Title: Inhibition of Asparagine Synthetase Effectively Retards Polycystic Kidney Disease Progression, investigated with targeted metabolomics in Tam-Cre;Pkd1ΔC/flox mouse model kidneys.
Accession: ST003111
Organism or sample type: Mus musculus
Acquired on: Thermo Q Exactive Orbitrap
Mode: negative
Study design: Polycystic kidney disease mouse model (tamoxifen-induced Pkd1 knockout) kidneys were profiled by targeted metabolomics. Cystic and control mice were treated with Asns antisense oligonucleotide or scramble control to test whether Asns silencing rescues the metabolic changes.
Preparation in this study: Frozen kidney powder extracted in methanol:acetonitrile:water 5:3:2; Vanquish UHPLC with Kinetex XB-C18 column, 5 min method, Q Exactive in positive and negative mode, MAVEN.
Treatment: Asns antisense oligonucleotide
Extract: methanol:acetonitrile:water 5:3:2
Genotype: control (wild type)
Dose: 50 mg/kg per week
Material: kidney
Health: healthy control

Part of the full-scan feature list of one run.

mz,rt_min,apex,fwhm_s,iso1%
615.360,2.97,7.2e4,2,-
174.049,2.97,7.1e4,4,-
390.294,2.97,6.4e4,5,-
790.560,2.97,6.3e4,6,-
509.261,2.97,6.3e4,7,-
723.516,2.97,3.3e5,16,-
797.534,2.97,2.3e5,4,47
136.863,2.97,1.7e5,4,-
741.507,2.97,1.5e5,8,66
760.492,2.97,1.3e5,11,-
309.174,2.97,8.4e4,4,-
439.379,2.97,8.2e4,7,-
512.290,2.97,7.7e4,6,-
143.035,2.97,7.6e4,4,-
515.282,2.97,7.1e4,3,-
313.114,2.97,6.3e4,3,-
211.134,2.97,5.8e4,4,-
80.917,2.97,5.7e5,5,-
160.937,2.97,1.1e5,3,-
389.325,2.98,3.4e5,7,-
417.322,2.98,6.5e4,19,-
99.020,2.98,5.4e4,1,-
341.270,2.98,3.6e5,2,30
499.364,2.99,1.9e5,2,30
672.568,2.99,6.7e4,1,-
261.985,2.99,5.6e4,5,-
389.296,3.00,4.1e5,9,19
838.560,3.00,8.9e4,4,-
103.040,3.00,6.5e4,11,-
821.567,3.00,5.8e4,7,-
724.520,3.00,7.8e4,11,-
155.071,3.00,6.8e4,2,-
331.140,3.00,5.6e4,2,-
459.351,3.01,9.5e4,4,-
726.500,3.01,6.5e4,2,-
611.329,3.01,6.1e4,5,-
725.494,3.01,5.8e4,2,-
677.449,3.01,5.7e4,4,-
116.926,3.01,3.9e5,4,-
68.996,3.01,2.2e5,52,-
160.937,3.01,1.2e5,2,-
271.228,3.01,5.5e4,12,-
306.197,3.01,6.1e4,4,-
468.282,3.01,6.0e4,7,-
240.081,3.01,5.4e4,9,-
83.025,3.02,5.6e5,1,-
106.041,3.02,4.6e5,2,-
357.280,3.02,1.3e5,2,-
375.278,3.02,6.4e4,2,-
301.166,3.02,6.3e4,2,-
80.917,3.02,4.9e5,1,-
790.503,3.03,8.5e4,7,41
185.118,3.03,6.4e4,4,-
201.113,3.03,5.5e4,17,-
389.326,3.03,3.5e5,9,-
135.971,3.03,6.8e4,11,-
257.139,3.03,6.6e4,3,-
558.402,3.03,5.6e4,9,-
313.078,3.03,5.6e4,8,-
199.170,3.03,5.3e4,12,-
159.942,3.04,1.2e5,7,-
389.283,3.04,1.1e5,4,-
898.491,3.04,1.1e5,2,59
299.259,3.04,1.0e5,3,-
687.578,3.04,9.4e4,1,40
655.456,3.04,8.8e4,6,-
84.009,3.04,8.8e4,6,-
411.348,3.04,7.7e4,7,-
389.272,3.04,7.1e4,3,-
852.575,3.04,6.7e4,2,-
808.514,3.04,5.6e4,3,-
245.067,3.04,5.3e4,4,-
132.868,3.04,6.2e5,14,-
99.926,3.05,2.4e5,6,-
293.249,3.05,9.3e4,2,-
538.377,3.05,9.3e4,10,-
199.098,3.05,7.0e4,11,-
273.075,3.05,6.7e4,4,-
418.344,3.06,4.9e5,4,-
731.631,3.06,1.6e5,3,-
596.348,3.06,9.6e4,7,-
393.288,3.06,6.3e4,5,-
132.900,3.06,2.2e5,7,-
337.236,3.06,1.8e5,3,-
293.207,3.06,9.5e4,3,-
137.987,3.06,7.7e4,9,-
133.992,3.06,6.7e4,5,-
561.438,3.06,6.0e5,3,37
495.318,3.06,3.4e5,3,24
291.210,3.06,2.8e5,2,-
120.032,3.06,2.2e5,129,-
137.892,3.06,2.1e5,2,-
441.263,3.06,2.0e5,6,-
355.158,3.06,1.9e5,2,-
393.296,3.06,1.9e5,51,-
588.528,3.06,1.3e5,2,-
789.592,3.06,1.2e5,3,62
315.254,3.06,1.1e5,2,-
169.051,3.06,8.7e4,3,-
621.404,3.06,8.4e4,2,-
